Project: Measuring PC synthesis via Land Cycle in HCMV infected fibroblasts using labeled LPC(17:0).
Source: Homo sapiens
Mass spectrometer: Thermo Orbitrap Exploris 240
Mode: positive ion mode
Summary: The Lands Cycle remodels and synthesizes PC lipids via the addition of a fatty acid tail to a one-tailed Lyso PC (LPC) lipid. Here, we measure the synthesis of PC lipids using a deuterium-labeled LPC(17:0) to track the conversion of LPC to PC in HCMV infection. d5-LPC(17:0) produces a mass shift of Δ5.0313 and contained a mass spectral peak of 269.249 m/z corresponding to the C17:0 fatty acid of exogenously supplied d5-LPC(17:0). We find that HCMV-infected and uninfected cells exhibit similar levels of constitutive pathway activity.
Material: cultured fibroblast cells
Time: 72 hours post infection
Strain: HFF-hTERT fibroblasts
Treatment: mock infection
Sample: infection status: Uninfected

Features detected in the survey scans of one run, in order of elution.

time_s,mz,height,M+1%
116,430.697,1.3e5,-
116,435.126,1.3e5,-
116,418.259,1.0e5,-
116,221.117,1.0e5,-
116,775.488,1.0e5,-
116,265.179,9.4e4,-
116,772.530,8.3e4,-
117,782.441,2.5e5,-
117,1045.236,1.3e5,-
117,403.102,1.2e5,-
117,259.169,1.2e5,-
117,778.447,1.0e5,-
117,368.264,8.6e4,-
117,606.331,8.1e4,-
118,460.214,1.2e5,-
118,563.376,1.1e5,-
118,369.152,7.8e4,-
118,319.151,7.2e4,-
119,439.285,5.2e5,31
119,435.214,2.9e5,-
119,602.447,2.6e5,-
119,498.379,1.9e5,-
119,881.215,8.0e4,-
119,263.081,7.1e4,-
119,323.185,5.8e5,-
119,544.405,2.0e5,-
119,489.244,1.4e5,-
119,349.123,1.3e5,-
119,417.225,9.0e4,-
119,311.129,6.2e4,-
120,445.237,6.5e5,-
120,541.394,5.2e5,-
120,414.285,4.6e5,26
120,484.288,3.8e5,20
120,461.211,3.6e5,-
120,397.258,3.2e5,-
120,483.292,1.7e5,-
120,892.264,1.5e5,-
120,854.197,1.1e5,-
120,488.247,8.6e4,-
120,368.272,8.4e4,-
120,329.005,8.1e4,-
120,444.343,7.5e4,-
120,293.174,7.5e4,-
121,444.240,1.6e5,-
121,333.167,1.5e5,-
121,524.375,1.1e5,-
121,532.245,1.1e5,-
122,454.108,1.0e5,-
122,413.217,7.6e4,-
123,1040.281,3.8e5,-
123,502.385,3.3e5,-
123,755.251,2.4e5,-
123,574.264,1.1e5,-
123,516.222,2.0e5,-
123,498.363,1.5e5,-
123,484.356,1.4e5,-
123,1084.308,1.4e5,-
123,219.174,1.2e5,-
123,998.261,1.2e5,-
123,324.188,1.1e5,-
123,1002.213,7.4e4,-
124,304.300,1.5e5,-
124,475.150,1.2e5,-
125,711.225,1.4e5,-
125,245.078,1.2e5,-
125,536.165,9.2e4,-
125,699.255,8.5e4,-
125,381.167,6.4e4,-
126,483.272,1.5e5,-
126,277.179,1.3e5,-
126,661.492,1.2e5,-
126,489.225,1.1e5,-
126,1042.287,9.6e4,-
126,893.268,8.2e4,-
126,598.206,7.2e4,-
126,440.322,6.0e4,-
127,835.183,6.3e5,-
127,687.168,2.9e5,-
127,465.032,2.3e5,-
127,756.254,8.5e4,-
128,359.076,1.5e5,-
128,373.092,1.2e5,-
128,387.097,4.3e5,-
128,492.051,1.4e5,-
129,249.182,2.2e5,-
129,342.069,1.7e5,-
129,218.154,1.1e5,-
130,614.447,2.2e5,-
130,528.223,1.9e5,-
130,487.216,1.8e5,-
130,478.316,1.2e5,-
130,837.189,1.2e5,-
130,467.029,9.6e4,-
130,207.174,8.4e4,-
131,599.436,2.4e5,40
131,660.489,2.3e5,-
131,1233.328,1.6e5,-
131,359.205,9.3e4,-
132,706.306,1.0e5,-
132,1188.297,3.3e5,-
132,1071.252,1.2e5,-
133,486.212,5.6e5,-
133,722.280,4.9e5,-
133,701.100,1.6e5,-
133,794.166,1.4e5,-
133,210.193,1.3e5,-
134,493.147,1.8e5,-
134,469.044,7.8e4,-
135,715.032,5.1e5,-
136,793.163,5.7e5,-
136,818.358,4.9e5,-
136,659.115,3.8e5,-
136,774.988,3.6e5,-
136,388.100,1.8e5,-
136,773.994,1.4e5,-
137,488.191,4.4e5,26
137,448.151,3.2e5,-
137,209.117,2.6e5,-
137,556.405,1.9e5,-
137,1189.300,1.9e5,-
137,341.065,6.0e5,-
137,660.075,5.9e5,-
137,1232.324,3.0e5,-
137,618.468,2.7e5,-
137,719.064,2.5e5,-
137,716.036,2.2e5,-
137,1343.102,2.1e5,-
137,768.970,2.1e5,-
138,387.098,5.1e5,-
138,650.223,3.4e5,-
138,409.237,2.7e5,-
138,819.361,2.1e5,-
138,542.398,2.0e5,-
138,1238.212,1.3e5,-
139,471.165,6.3e5,-
139,772.991,4.0e5,-
139,1261.224,3.8e5,-
139,1215.316,3.8e5,38
139,1291.159,2.6e5,106
139,322.180,2.2e5,-
139,1351.116,2.1e5,67
139,698.254,2.1e5,-
139,793.049,2.1e5,-
139,1285.143,1.4e5,-
139,371.101,1.4e5,-
139,1005.099,1.2e5,-
140,444.165,5.7e5,-
140,404.125,4.7e5,-
140,717.029,3.8e5,-
140,581.144,3.0e5,-
140,207.065,2.3e5,-
140,687.199,2.2e5,-
140,673.048,2.0e5,-
140,418.259,2.0e5,-
140,1001.210,1.4e5,-
141,533.144,3.3e5,-
141,742.051,2.3e5,-
141,974.116,2.3e5,-
141,1233.327,2.2e5,-
141,373.092,1.8e5,-
141,1260.220,4.9e5,-
141,709.016,2.8e5,-
141,612.181,2.6e5,-
141,235.169,2.5e5,-
141,1029.231,2.0e5,-
141,228.966,1.5e5,-
142,1214.313,4.6e5,-
142,1237.207,3.1e5,-
142,611.183,2.4e5,-
142,659.080,2.2e5,-
143,636.207,6.5e5,-
143,676.238,6.4e5,-
143,602.123,6.0e5,-
143,387.099,4.1e5,-
143,617.096,3.5e5,-
143,665.242,2.8e5,-
143,1179.253,2.7e5,-
143,1193.219,2.3e5,-
143,624.170,2.3e5,-
143,551.174,1.6e5,-
143,555.126,1.6e5,-
144,599.436,2.3e5,-
144,265.180,2.3e5,-
144,483.352,2.3e5,-
144,498.379,1.8e5,-
145,723.283,2.3e5,-
145,478.316,1.7e5,-
146,550.170,4.8e5,-
146,651.057,2.6e5,-
146,719.045,2.4e5,-
146,363.232,2.3e5,-
146,680.233,1.4e5,-
146,1221.275,3.0e5,-
146,768.971,2.0e5,-
147,427.139,4.8e5,-
147,735.090,1.6e5,-
147,665.197,1.5e5,-
147,1243.230,1.4e5,-
148,617.087,3.9e5,-
